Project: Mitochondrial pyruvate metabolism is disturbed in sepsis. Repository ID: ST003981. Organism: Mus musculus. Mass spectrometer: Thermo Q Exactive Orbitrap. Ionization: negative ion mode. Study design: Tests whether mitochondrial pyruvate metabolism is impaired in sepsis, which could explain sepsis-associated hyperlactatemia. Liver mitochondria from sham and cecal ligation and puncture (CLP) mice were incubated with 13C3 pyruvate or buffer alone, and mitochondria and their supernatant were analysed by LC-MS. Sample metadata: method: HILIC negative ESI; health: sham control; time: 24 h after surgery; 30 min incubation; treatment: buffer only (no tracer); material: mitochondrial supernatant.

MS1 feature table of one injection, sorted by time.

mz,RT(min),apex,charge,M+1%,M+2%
354.282,29.41,3.1e5,-,-,-
213.074,29.42,3.8e5,-,-,-
441.369,29.43,3.0e5,-,-,-
341.315,29.44,3.5e5,-,-,-
332.242,29.44,3.5e5,-,-,-
348.252,29.45,3.9e5,-,-,-
100.926,29.45,3.7e5,-,-,-
297.242,29.46,1.2e6,1,24,-
405.251,29.46,3.6e5,-,-,-
441.252,29.47,1.0e7,1,21,5
818.586,29.47,8.7e5,-,-,-
491.348,29.47,5.9e5,-,-,-
384.285,29.47,3.4e5,-,-,-
357.274,29.48,4.0e6,1,22,-
469.328,29.48,6.9e5,-,-,-
250.144,29.49,5.1e6,1,16,-
110.976,29.49,7.8e5,-,-,-
213.074,29.49,3.8e5,-,-,-
270.206,29.50,1.3e6,-,-,-
414.332,29.50,6.1e5,-,-,-
297.253,29.50,3.9e5,-,-,-
199.170,29.51,2.8e6,-,-,-
401.337,29.51,7.0e5,-,-,-
354.310,29.51,4.7e5,-,-,-
156.139,29.51,4.4e5,-,-,-
398.309,29.51,3.5e5,-,-,-
410.290,29.51,3.2e5,-,-,-
210.149,29.52,8.7e6,1,12,-
341.126,29.52,1.9e6,-,-,-
337.284,29.52,1.7e6,1,23,-
366.263,29.52,7.6e5,-,-,-
281.105,29.52,4.1e5,-,-,-
98.061,29.52,3.5e5,-,-,-
124.040,29.52,3.4e5,-,-,-
536.406,29.53,7.5e5,1,31,-
99.009,29.53,7.4e5,-,-,-
257.211,29.53,3.9e5,-,-,-
507.344,29.53,3.7e5,-,-,-
485.278,29.54,5.8e6,1,25,6
449.301,29.54,2.3e6,1,26,-
